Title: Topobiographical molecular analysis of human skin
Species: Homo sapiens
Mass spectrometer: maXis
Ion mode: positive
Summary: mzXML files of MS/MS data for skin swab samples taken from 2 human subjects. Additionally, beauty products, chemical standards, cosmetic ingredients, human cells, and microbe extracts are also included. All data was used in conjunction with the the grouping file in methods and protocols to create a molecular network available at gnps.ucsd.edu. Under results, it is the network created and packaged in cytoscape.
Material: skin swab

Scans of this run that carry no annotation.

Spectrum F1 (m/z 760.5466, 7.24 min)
>50%: 743.5472. 15-50%: 117.0674 133.0841 177.1114 221.1358 244.1653 265.1637 337.0961 365.1401 384.4398 441.2579 456.2531 603.8283 744.5499.

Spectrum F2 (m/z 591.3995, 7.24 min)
>50%: 411.3580. 15-50%: 412.3633. 4-15%: 87.0481 95.0519 149.1295 157.1021 187.1518 199.1440 299.1662 334.2040 363.8144 411.4487 429.3712 430.3700.

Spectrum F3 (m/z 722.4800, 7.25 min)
>50%: 133.0850 337.1017 718.5552 719.5555. 15-50%: 111.0412 117.0851 177.0909 221.1335 309.1880 381.1180 395.2227 409.2872 574.3472 720.3036.

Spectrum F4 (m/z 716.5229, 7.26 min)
>50%: 177.0892 377.1922. 15-50%: 105.0313 378.1974 699.5233 700.5270 701.5310. 4-15%: 178.0929 201.1098 221.1334 265.1616 285.2754 329.3035 337.1001.

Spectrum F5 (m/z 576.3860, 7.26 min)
>50%: 273.1657 341.2658 415.2292 541.3691 559.3837. 15-50%: 101.0580 111.0426 177.0878 201.1087 327.2486 337.0995 359.2784 401.2137 542.3729.

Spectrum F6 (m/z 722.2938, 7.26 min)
>50%: 105.0328 123.0408 177.0875 177.1096 337.0966 378.2044 381.1002. 15-50%: 124.0787 163.0771 166.0858 175.1304 230.1381 561.1021 719.5529.

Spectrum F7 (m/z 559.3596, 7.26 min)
>50%: 341.2673. 15-50%: 111.0444 129.0524 177.0891 201.1122 255.2021 273.1677 327.2505 342.2656 401.2163 415.2278 416.2313 541.3760 542.3748.

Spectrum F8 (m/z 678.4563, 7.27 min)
>50%: 365.1335. 15-50%: 337.1015 366.1359 675.5323. 4-15%: 133.0853 177.1115 268.1932 291.7132 314.8583 338.1062 367.1388 491.3390 674.5229 676.5312.

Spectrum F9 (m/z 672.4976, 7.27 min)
>50%: 655.4974. 15-50%: 133.0847 177.1096 221.1362 285.2749 329.3034 656.4993. 4-15%: 149.0593 163.0726 265.1637 343.1519 371.2254 459.2783 657.5006.

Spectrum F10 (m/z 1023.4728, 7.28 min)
>50%: 201.1088 823.4045 1019.5640 1020.5660. 15-50%: 111.0441 112.0442 129.0543 423.1995 623.3063 624.3074 678.3454 769.3579 1018.5653 1021.5592.

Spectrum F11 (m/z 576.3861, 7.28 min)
>50%: 341.2665. 15-50%: 111.0423 201.1086 273.1671 327.2471 342.2687 401.2151 415.2290 541.3722 542.3744 559.3826. 4-15%: 101.0603 129.0516 560.3837.

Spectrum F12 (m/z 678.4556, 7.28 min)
>50%: 337.1007 365.1345. 15-50%: 338.1099 366.1385. 4-15%: 114.0306 133.0875 175.0904 214.1251 222.1380 254.1443 295.8776 369.1313 526.8029 674.5279.

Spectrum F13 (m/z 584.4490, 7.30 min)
>50%: 567.4442. 15-50%: 285.2763 568.4470 581.3638 582.3669. 4-15%: 133.0861 177.1118 221.1350 265.1611 309.1829 329.3007 371.2273 373.3241 569.4514.

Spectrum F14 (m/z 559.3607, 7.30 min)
>50%: 273.1670 341.2660 342.2676 415.2316 541.3699. 15-50%: 111.0426 129.0537 201.1114 215.1255 255.1935 327.2497 345.2627 401.2155 429.2461.

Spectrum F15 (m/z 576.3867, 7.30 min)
>50%: 177.0896 341.2651 541.3683. 15-50%: 105.0324 111.0422 129.0525 178.0928 201.1114 273.1674 327.2523 401.2145 415.2324 559.3795 560.3855.

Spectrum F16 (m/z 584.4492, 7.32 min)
>50%: 567.4435 581.3629 582.3683. 15-50%: 133.0847 285.2754 371.2253 568.4490. 4-15%: 177.1086 221.1362 309.1901 327.2018 329.3036 377.1941 570.4479.

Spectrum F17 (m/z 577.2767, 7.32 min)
>50%: 273.1680 341.2660. 15-50%: 177.0896 201.1098 274.1704 342.2694 401.2123 541.3701 559.3822 560.3871. 4-15%: 129.0540 359.2760 415.2283 542.3738.

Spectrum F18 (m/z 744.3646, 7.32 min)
>50%: 177.0863 232.0756 250.0850 384.1941. 15-50%: 111.0408 168.1007 204.0780 210.1119 221.1328 365.1264 377.1893 385.1982 473.3029 740.2841.

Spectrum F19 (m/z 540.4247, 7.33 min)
>50%: 523.4177. 15-50%: 133.0832 327.1989 524.4197. 4-15%: 177.1105 197.2256 221.1357 241.2502 265.1661 285.2768 328.2026 329.2997 525.4232. <4%: 479.3950.

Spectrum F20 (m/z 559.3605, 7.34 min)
>50%: 273.1673 341.2670. 15-50%: 111.0413 201.1119 263.2340 401.2122 541.3701. 4-15%: 129.0533 269.2100 327.2497 342.2692 402.2174 542.3749 543.3876.

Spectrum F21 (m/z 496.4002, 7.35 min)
>50%: 479.3936. 15-50%: 283.1732 480.3965. 4-15%: 133.0848 177.1105 285.2775 329.3030 481.3989. <4%: 197.2247 221.1367 241.2491 284.1790.

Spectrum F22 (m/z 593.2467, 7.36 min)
>50%: 99.0433 108.0851 133.0908 178.0892 289.1521 327.2509 365.1368 444.2098 590.4289. 15-50%: 105.0314 138.1004 155.0928 159.1147 295.2182.

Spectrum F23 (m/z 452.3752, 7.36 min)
>50%: 435.3662. 15-50%: 133.0848 239.1469 436.3690. 4-15%: 177.1104 221.1342 285.2776 413.1807 437.3699. <4%: 195.1272 197.2256 241.2489 273.0249 329.3053.

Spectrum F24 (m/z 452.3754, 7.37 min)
>50%: 435.3659. 15-50%: 133.0847 239.1468 436.3688. 4-15%: 177.1105 285.2765 413.1849 437.3712. <4%: 197.2243 221.1382 240.1507 273.0286 286.2801 391.3367.

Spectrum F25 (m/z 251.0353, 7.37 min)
>50%: 152.0593 153.0655 168.0545 175.0136 231.2065 233.0333. 15-50%: 110.9752 133.1000 139.1491 159.0320 167.1510 175.1222 232.2122 249.2213.

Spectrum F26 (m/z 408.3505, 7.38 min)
>50%: 195.1209 251.0454 391.3401. 15-50%: 133.0847 392.3435. 4-15%: 153.0675 177.1104 196.1256 215.0233 252.0467 285.2747 365.1367 393.3431. <4%: 197.2240.

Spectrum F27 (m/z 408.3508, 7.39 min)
>50%: 251.0449 391.3397. 15-50%: 195.1206 392.3434. 4-15%: 133.0848 153.0674 175.0137 177.1109 196.1270 215.0235 252.0481. <4%: 152.0605 233.0350 285.2776.

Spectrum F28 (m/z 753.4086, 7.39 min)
>50%: 365.1339. 15-50%: 347.3136 366.1368. 4-15%: 105.0321 163.0741 251.0452 364.3419. <4%: 151.0940 273.1640 343.1507 348.3186 367.1418 391.2012 392.2035.

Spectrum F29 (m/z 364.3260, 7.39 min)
>50%: 151.0948 347.3138. 15-50%: 133.0837 348.3150. 4-15%: 111.1134 127.1462 134.0880 152.0976 163.0728 164.0802 198.2273 243.0952 285.2790 349.3217.

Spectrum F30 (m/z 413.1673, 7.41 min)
>50%: 273.0258. 15-50%: 274.0292. 4-15%: 105.0293 177.0894 177.1590 252.0454 291.0389. <4%: 216.1109 223.0962 227.2340 255.0771 263.2286 314.0512 341.2189.

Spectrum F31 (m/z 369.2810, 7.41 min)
>50%: 113.0625 116.9986 118.9160 123.0732 177.0892 193.1959 226.0936 230.1021 230.1413 235.0564 251.2305 257.2249 367.2809 367.3235.

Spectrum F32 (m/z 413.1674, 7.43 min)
>50%: 273.0269. 15-50%: 274.0288. 4-15%: 177.0863 227.1263 252.0509 253.0506 291.0368 292.0315. <4%: 159.1121 247.2569 251.0466 295.2556 314.0440 347.0240.

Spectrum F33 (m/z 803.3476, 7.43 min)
>50%: 413.1826. 15-50%: 251.0445 252.0480 414.1857. 4-15%: 253.0500 273.0276 391.2008 392.2045 415.1910. <4%: 393.2067 431.1930.

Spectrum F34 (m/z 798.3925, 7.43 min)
>50%: 251.0452. 15-50%: 252.0486 391.2015. 4-15%: 392.2042 413.1833.

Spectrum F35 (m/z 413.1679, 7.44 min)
>50%: 273.0268. 15-50%: 274.0315. 4-15%: 177.0904 227.1280 253.0526 291.0377. <4%: 171.0656 275.0326 292.0435.

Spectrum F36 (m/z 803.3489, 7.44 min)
>50%: 413.1835. 15-50%: 251.0451 252.0487 414.1876. 4-15%: 253.0503 273.0258 391.2010 392.2046 415.1889. <4%: 393.2056 431.1964 454.2072.

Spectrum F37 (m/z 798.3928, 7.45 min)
>50%: 251.0455. 15-50%: 391.2015. 4-15%: 252.0486 392.2061 413.1832.

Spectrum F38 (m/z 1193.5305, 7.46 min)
>50%: 413.1840. 15-50%: 273.0276 414.1880 803.3812 804.3845. 4-15%: 274.0302 805.3829. <4%: 415.1898 431.1910.

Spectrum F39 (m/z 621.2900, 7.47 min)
>50%: 233.0763. 15-50%: 105.0315 111.0430 177.0908 234.0802 251.0408 379.1947 417.1905. 4-15%: 139.1116 169.0818 295.1534 311.0358 381.2582 418.1931.

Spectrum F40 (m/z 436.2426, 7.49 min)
>50%: 251.0444. 15-50%: 155.0069 252.0461. 4-15%: 136.9967 153.0681 175.0127 177.0863 197.0506 199.0399 228.1326 253.0488 255.1883 391.2019. <4%: 392.1499.

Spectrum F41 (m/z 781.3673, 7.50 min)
>50%: 251.0452. 15-50%: 391.2015. 4-15%: 252.0487 392.2057. <4%: 153.0677 233.0345 253.0490.

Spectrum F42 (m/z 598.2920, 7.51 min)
>50%: 177.0896 377.1943. 15-50%: 201.1104 273.1665 378.1977 401.2162 595.3813 596.3824. 4-15%: 105.0310 129.0547 178.0945 228.1311 328.1844 428.2405.

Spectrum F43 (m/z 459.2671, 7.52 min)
>50%: 319.1279. 15-50%: 145.1193. 4-15%: 89.0586 105.0334 146.1221 175.0125 201.0368 263.0679 305.2458 320.1351 321.1376 415.1887 457.2473 457.3138.

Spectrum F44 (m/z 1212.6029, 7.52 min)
>50%: 201.1096. 15-50%: 105.0310 177.0891 183.0990 255.1575 273.1657 377.1943 383.2074 401.2159. 4-15%: 111.0430 129.0540 178.0929 402.2192 601.3209.

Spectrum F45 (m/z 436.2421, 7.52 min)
>50%: 251.0443. 15-50%: 155.0081 252.0486 253.0527. 4-15%: 136.9968 152.0623 153.0726 177.0876 215.0260 233.0369 269.0555 295.1659 391.1998 392.2060.

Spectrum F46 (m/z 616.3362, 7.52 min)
>50%: 377.1948. 15-50%: 177.0883 378.2007 599.3315. 4-15%: 105.0328 111.0432 123.0403 137.0337 201.1090 265.0801 379.2010 405.2344 478.2959 600.3381.

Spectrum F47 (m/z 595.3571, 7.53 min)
>50%: 377.1941. 15-50%: 93.0679 105.0320 108.0892 119.0874 177.0925 199.1493 201.1074 265.0900 357.2763 428.7430 486.7451 513.2295 592.3639.

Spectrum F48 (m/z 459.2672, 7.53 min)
>50%: 145.1206 319.1278. 15-50%: 175.0128 263.0647 320.1337 457.2570. 4-15%: 146.1222 149.0232 176.0211 201.0278 317.1520 321.1424 403.2229 416.1916.

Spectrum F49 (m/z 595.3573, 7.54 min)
>50%: 105.0302 377.1904. 15-50%: 163.0719 177.0873 180.0070 201.1111 252.1671 255.1255 273.1671 309.2762 339.2787 355.2719 365.1313 557.3901.

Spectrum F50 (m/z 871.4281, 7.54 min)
>50%: 341.1098 481.2668. 15-50%: 185.1116 482.2719. 4-15%: 177.1139 196.9890 197.9948 342.1153 459.2859 473.2723 480.3486 483.2720 483.3754 683.7554.

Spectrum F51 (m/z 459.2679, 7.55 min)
>50%: 145.1208 319.1273. 15-50%: 146.1231 175.0146 263.0674 457.2551 457.3081. 4-15%: 89.0598 149.0236 193.0309 201.0316 215.1357 313.2764 320.1300.

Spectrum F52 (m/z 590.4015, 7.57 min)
>50%: 341.2652 429.2456 555.3864 573.3978. 15-50%: 111.0416 215.1225 301.1972 342.2718 355.2812 359.2745 487.3203 556.3905 574.4000 575.4037.

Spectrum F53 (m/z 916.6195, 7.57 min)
>50%: 309.2771. 15-50%: 310.2784. 4-15%: 168.0258 206.1393 251.0444 265.1705 321.9225 365.1350 377.8374 399.1768 526.2869 639.3545 789.9890 899.6237.

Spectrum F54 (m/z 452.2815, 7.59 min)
>50%: 177.0895. 15-50%: 105.0323 413.1837. 4-15%: 123.0420 129.0528 178.0923 251.0464 313.2364 414.1890. <4%: 106.0355 179.0928 241.1785 314.2393 435.2731.

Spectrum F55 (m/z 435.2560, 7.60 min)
>50%: 177.0895. 15-50%: 105.0323 178.0935. 4-15%: 111.0428 129.0525 251.0439 252.0532 313.2348. <4%: 101.0582 112.0436 130.0544 179.0913 195.0989 309.2812.

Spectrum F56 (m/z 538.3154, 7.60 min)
>50%: 177.0894 199.1673. 15-50%: 377.1943 399.2682. 4-15%: 105.0318 123.0416 178.0943 200.1696 283.2556 385.1175. <4%: 179.0941 213.1428 378.1958 400.2866.

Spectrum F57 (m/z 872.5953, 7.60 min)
>50%: 309.2780. 15-50%: 310.2793 855.6072. 4-15%: 95.0848 97.0647 123.1134 133.0851 241.1376 251.0462 265.1662 309.3300 457.2523 483.3705 868.9652.

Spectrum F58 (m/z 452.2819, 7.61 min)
>50%: 177.1454. 15-50%: 105.0657. 4-15%: 111.0773 129.0941 178.1498 313.3353 413.3134. <4%: 106.0688 123.0814 179.1534 201.1729 241.2616 251.1250 314.3396.

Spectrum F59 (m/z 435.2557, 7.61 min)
>50%: 177.1457. 15-50%: 105.0656 313.3326. 4-15%: 109.0393 111.0770 123.0805 129.0919 178.1480 241.2521 251.1252 314.3381. <4%: 255.2437 278.2510 399.4747.

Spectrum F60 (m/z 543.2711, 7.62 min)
>50%: 385.2372 527.5378. 15-50%: 107.0826 135.1220 145.1636 151.1163 383.3759 386.2426 387.3389 525.4415. 4-15%: 123.0967 136.1251 440.4625 541.5470.

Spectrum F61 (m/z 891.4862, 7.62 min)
>50%: 457.3977. 15-50%: 365.2453 458.4042. 4-15%: 119.1251 133.1375 175.1916 177.1499 178.1747 340.0645 345.2413 350.3237 459.4073 498.5142 637.5681.

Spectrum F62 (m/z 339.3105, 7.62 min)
>50%: 337.2097. 4-15%: 105.0646 123.1558 143.1504 149.1835 153.1771 163.1211 177.2205 195.2303 205.2520 237.2943 241.2933 265.3326 295.2911.

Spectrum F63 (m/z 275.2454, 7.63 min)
>50%: 103.1395. 15-50%: 97.1249 101.1226 111.1463 117.1438 129.1731 131.1699 221.2512 257.7346.

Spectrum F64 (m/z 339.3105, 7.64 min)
>50%: 337.3161. 4-15%: 163.1768. <4%: 103.1417 105.0970 105.1367 106.1034 127.1558 189.1929 191.1730 205.2546 220.1138 222.2492 261.3145 285.9017.

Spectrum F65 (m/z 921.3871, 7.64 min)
>50%: 105.0987 177.2010 322.1291 378.4314 513.5655 564.3212 566.3251 599.6605 678.4026 799.8895 918.0455 919.0541. 15-50%: 377.4361 676.4136.

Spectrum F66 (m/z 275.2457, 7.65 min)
>50%: 103.1403 111.1502. 15-50%: 101.1186 123.1555 198.2183.

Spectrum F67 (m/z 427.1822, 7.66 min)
>50%: 273.2004. 15-50%: 144.1921 240.2646 252.2195 291.2200 301.3582 334.2883 366.3707 424.4531. 4-15%: 116.1427 119.1540 129.1685 153.1979 178.2230.

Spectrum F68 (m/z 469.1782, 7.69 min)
>50%: 177.2015 427.4649 449.6656. 15-50%: 105.0981 257.2322 428.4740 439.4362 450.6686 466.7025. 4-15%: 178.2034 275.2549 329.3320 379.3446 451.6719.

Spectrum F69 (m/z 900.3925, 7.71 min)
>50%: 177.2015 377.4332. 15-50%: 105.0984 577.6642. 4-15%: 111.1125 123.1202 178.2040 378.4377 505.5628 578.6686 705.7936 777.8995 778.9001. <4%: 201.2366.

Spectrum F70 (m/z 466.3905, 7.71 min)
>50%: 449.6669. 15-50%: 133.1675 177.1993 239.2971 427.4669 450.6678. 4-15%: 177.2241 195.2466 221.2772 228.2753 251.2021 377.4216 428.4722 448.6595.

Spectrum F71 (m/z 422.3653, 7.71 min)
>50%: 251.2036. 15-50%: 195.2460. 4-15%: 131.0809 133.1678 151.1891 153.1652 177.2231 222.2531 252.2075 253.2100. <4%: 150.1826 178.2288 337.3135 406.4718.

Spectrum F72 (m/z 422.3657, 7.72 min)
>50%: 195.2448 251.2036. 15-50%: 133.1689 222.2476 252.2076. 4-15%: 152.1570 177.2212 188.9714 196.2513 233.1820 237.2575 240.2721 337.3231. <4%: 151.1896.

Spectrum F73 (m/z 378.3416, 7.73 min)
>50%: 151.1904. 15-50%: 133.1681. 4-15%: 89.1157 107.1354 122.1227 135.1769 149.1457 152.1931 173.9690 179.2149 183.2146 195.2422 337.3188 356.4392.

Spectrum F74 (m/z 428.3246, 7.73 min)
>50%: 273.1987. 15-50%: 117.1438 120.0437 149.1488 222.2463 240.2834 241.2802 242.2790 265.3065 274.2002 275.2059 284.3402 307.3434 326.3801.

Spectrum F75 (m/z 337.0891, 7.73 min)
>50%: 107.1365 109.1424 132.0803 152.1929 153.1833 173.2065 196.9828 205.1834 221.2216 259.1330 335.3893.

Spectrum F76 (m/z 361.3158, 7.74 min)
>50%: 163.1772. 15-50%: 105.0991 164.1793. 4-15%: 106.1029 133.1706 151.1894 321.3055. <4%: 147.0940 159.0625 161.0729 175.0989 250.2435 284.9846 313.3733.

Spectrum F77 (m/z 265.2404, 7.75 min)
>50%: 97.1252 177.2000 197.1393 242.0409 249.3104.

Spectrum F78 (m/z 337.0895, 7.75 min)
>50%: 107.1338 108.1420 189.1237 335.3939. 15-50%: 105.1041 109.1446 141.0714 153.0923 159.1328 177.1126.

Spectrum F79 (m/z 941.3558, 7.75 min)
>50%: 938.0113 939.0115. 15-50%: 178.2041 241.2556 399.4283 441.5011 600.6704 817.9116 818.9139 819.9221. 4-15%: 377.4459 471.5643 545.5781 939.2349.

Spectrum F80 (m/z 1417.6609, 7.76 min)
>50%: 201.2381 401.4685 1414.6573 1415.6633. 15-50%: 177.2017 255.3190 273.3424 274.3411 377.4320 402.4720 745.8212 799.8896 1146.2764 1413.6454.

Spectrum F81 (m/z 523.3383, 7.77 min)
>50%: 521.5459. 15-50%: 117.1439 129.1348 168.2099 228.2697 243.2707 283.3451 479.6818 486.6850 489.6642 500.1275 507.7932 521.6693 521.7504.

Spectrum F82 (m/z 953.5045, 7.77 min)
>50%: 111.1133 177.2018 442.4893 495.5636 569.6218 735.9147 841.9518 842.9530. 15-50%: 129.1403 201.2375 535.6873 547.7015 681.8142 950.1927.

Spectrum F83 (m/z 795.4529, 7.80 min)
>50%: 117.0886 133.0863 157.1197 177.1091 221.1421 233.1713 256.1133 337.0986 365.1355 449.2859 455.2269 560.3824 669.3450 723.4106.

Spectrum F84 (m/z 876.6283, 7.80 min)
>50%: 133.0857 471.2584 537.3704 859.6315. 15-50%: 141.1237 219.1348 251.0459 266.1689 450.4117 453.4125 472.2718 478.2294 795.4960 861.6330.

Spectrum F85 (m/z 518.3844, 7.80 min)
>50%: 227.1260 245.1348 313.2716 483.3653. 15-50%: 177.0881 243.1212 246.1383 314.2748 484.3690. 4-15%: 228.1346 247.1444 377.1929 481.3380 516.3839.

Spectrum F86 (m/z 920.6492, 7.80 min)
>50%: 105.0302 177.0897 248.9166 321.9369 377.1927 579.4078 677.9742 789.9948 917.4641. 15-50%: 144.0890 215.0309 433.9465 552.2606 801.3854.

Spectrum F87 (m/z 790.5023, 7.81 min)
>50%: 117.0903 129.0516 177.1059 215.1261 341.2638 773.5048. 15-50%: 137.1069 201.1096 221.1380 362.0080 415.2409 429.2469 629.3488 756.4966.

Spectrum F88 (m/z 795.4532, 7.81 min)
>50%: 117.0903 177.0916 221.1324 377.1916 455.2246 523.2846 577.3013 670.0849. 15-50%: 137.1021 342.2702 366.1468 553.4901 792.5496 793.5738.

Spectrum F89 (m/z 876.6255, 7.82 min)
>50%: 134.0903 172.9870 298.7952 313.3047 331.2052 366.1454 414.4428 467.3358 471.2758 510.3636 682.8987 857.7296 859.6349 860.6346.

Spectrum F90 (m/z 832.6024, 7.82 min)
>50%: 133.0838 815.6033. 15-50%: 123.1195 128.0679 249.1112 366.2191 369.9724 407.4502 522.3365 523.3546 535.2284 816.6047 817.6212 830.6133.

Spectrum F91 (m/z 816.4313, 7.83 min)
>50%: 105.0311 577.3000. 15-50%: 177.0891 255.1619 377.1932 471.2735 578.3046 599.2849 617.2966 799.4328 800.4443. 4-15%: 101.0578 201.1112 659.2874.
